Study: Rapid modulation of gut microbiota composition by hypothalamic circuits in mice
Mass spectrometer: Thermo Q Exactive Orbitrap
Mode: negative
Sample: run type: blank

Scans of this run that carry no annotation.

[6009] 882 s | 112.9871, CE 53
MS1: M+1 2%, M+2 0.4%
m/e = 68.996, 112.987, 91.989
rel. int. = 100, 4, 2

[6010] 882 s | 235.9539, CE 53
m/e = 61.988, 65.818, 119.358, 79.804, 60.465
rel. int. = 100, 3, 3, 2, 2

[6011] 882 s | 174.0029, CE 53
m/e = 61.988, 93.906, 50.158
rel. int. = 100, 9, 8

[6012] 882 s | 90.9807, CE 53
m/e = 86.364, 69.986, 70.906
rel. int. = 100, 84, 81

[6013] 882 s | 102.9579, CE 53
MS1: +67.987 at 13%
m/e = 90.319, 92.750, 64.704, 87.740
rel. int. = 100, 84, 78, 77

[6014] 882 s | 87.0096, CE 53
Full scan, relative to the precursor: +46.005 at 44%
m/e = 62.587, 55.592
rel. int. = 100, 97

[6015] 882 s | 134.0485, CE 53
m/e = 134.049, 107.038, 92.026, 65.974
rel. int. = 100, 51, 18, 18

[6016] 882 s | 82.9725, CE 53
m/e = 62.978, 62.150, 63.396, 56.609
rel. int. = 100, 91, 84, 83

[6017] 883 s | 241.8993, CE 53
m/e = 103.921, 61.988, 91.993, 240.047, 226.079, 97.922, 95.957, 65.046, 107.943, 78.100, 60.068
rel. int. = 100, 23, 10, 9, 9, 8, 8, 7, 7, 6, 6

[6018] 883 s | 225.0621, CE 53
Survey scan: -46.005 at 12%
m/e = 104.929, 61.988, 98.097, 200.893
rel. int. = 100, 56, 43, 41

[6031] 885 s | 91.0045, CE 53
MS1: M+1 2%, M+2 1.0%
m/e = 88.032, 58.759, 68.452, 54.612, 69.461, 51.194, 64.279, 65.264, 60.148, 60.069
rel. int. = 100, 94, 88, 88, 87, 82, 81, 75, 73, 73

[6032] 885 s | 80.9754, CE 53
m/e = 60.027, 60.290, 51.627, 53.299
rel. int. = 100, 75, 70, 69

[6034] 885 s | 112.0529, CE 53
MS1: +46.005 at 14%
m/e = 112.053, 51.619
rel. int. = 100, 12

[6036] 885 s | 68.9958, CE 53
m/e = 57.134, 59.189, 51.395, 62.413
rel. int. = 100, 95, 92, 91

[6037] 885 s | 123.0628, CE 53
m/e = 104.255, 54.846, 77.029, 50.830, 86.698, 84.816, 83.154, 79.069, 58.047, 57.717
rel. int. = 100, 99, 97, 87, 80, 77, 76, 76, 75, 68

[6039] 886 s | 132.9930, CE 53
m/e = 68.996, 112.987, 91.990
rel. int. = 100, 25, 19

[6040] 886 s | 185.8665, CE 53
m/e = 61.988, 139.874, 70.913, 124.123, 91.993
rel. int. = 100, 42, 39, 39, 36

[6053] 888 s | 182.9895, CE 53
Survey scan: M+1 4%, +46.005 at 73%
m/e = 68.996, 112.987
rel. int. = 100, 23

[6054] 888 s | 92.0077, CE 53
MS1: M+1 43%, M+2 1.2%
m/e = 64.240, 71.053
rel. int. = 100, 88

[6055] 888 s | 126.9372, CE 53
m/e = 82.947, 91.993, 83.066, 102.129
rel. int. = 100, 28, 17, 15

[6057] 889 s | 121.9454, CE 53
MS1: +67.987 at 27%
m/e = 61.988, 66.035, 80.079, 58.024
rel. int. = 100, 13, 13, 11

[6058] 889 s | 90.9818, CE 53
m/e = 74.911, 75.989, 60.181, 57.775, 72.346, 72.004, 60.638, 63.527
rel. int. = 100, 89, 84, 84, 83, 76, 75, 73

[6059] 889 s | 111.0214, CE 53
m/e = 72.805, 108.313
rel. int. = 100, 99

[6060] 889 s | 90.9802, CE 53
m/e = 89.058, 51.748
rel. int. = 100, 80

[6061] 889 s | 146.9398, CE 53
m/e = 61.988
rel. int. = 100

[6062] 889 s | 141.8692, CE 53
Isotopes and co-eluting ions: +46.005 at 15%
m/e = 114.005, 103.984, 59.962, 78.089
rel. int. = 100, 95, 93, 89

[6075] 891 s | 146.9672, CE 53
m/e = 61.988
rel. int. = 100

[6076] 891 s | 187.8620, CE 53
m/e = 61.988, 141.869, 159.880, 187.862
rel. int. = 100, 63, 49, 9

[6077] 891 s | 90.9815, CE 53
m/e = 68.325, 73.679, 68.213, 82.920, 60.680, 77.089, 69.845, 51.246, 55.559
rel. int. = 100, 97, 96, 89, 88, 83, 80, 76, 76

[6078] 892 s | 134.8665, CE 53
m/e = 134.867, 92.026, 89.025, 65.015, 66.010, 91.990, 52.041, 61.973
rel. int. = 100, 49, 29, 17, 13, 13, 10, 10

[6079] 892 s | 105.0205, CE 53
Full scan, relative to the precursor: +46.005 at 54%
m/e = 59.014, 86.180, 76.277, 73.331, 60.097, 54.609
rel. int. = 100, 17, 16, 15, 13, 12

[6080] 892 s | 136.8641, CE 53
m/e = 136.864, 91.994, 91.988, 93.760, 71.450, 79.868, 67.635, 58.804, 78.515, 53.384, 57.714
rel. int. = 100, 42, 39, 39, 32, 31, 30, 29, 28, 28, 26

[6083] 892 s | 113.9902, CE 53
m/e = 91.990, 85.033, 52.897
rel. int. = 100, 62, 50

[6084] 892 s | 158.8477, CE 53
m/e = 158.848, 85.700, 80.355, 81.554, 54.973
rel. int. = 100, 58, 48, 46, 43

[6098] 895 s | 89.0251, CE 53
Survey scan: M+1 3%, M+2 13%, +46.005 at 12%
m/e = 89.025, 78.211, 84.256, 68.563, 60.261, 65.930, 53.343
rel. int. = 100, 3, 3, 3, 2, 2, 2

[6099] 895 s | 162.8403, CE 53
m/e = 162.841, 61.988, 91.992, 151.946
rel. int. = 100, 20, 15, 6

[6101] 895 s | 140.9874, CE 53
m/e = 82.368, 56.958, 51.196
rel. int. = 100, 90, 80

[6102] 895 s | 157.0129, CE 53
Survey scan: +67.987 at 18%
m/e = 89.025, 91.992, 148.878, 130.110
rel. int. = 100, 46, 31, 30

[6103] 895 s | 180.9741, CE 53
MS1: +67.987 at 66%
m/e = 75.433, 73.382, 108.831, 52.436, 72.361, 51.450
rel. int. = 100, 97, 82, 74, 74, 66

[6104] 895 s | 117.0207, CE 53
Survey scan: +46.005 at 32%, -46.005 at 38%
m/e = 73.030, 91.991, 104.924, 91.971, 53.951
rel. int. = 100, 32, 24, 17, 16
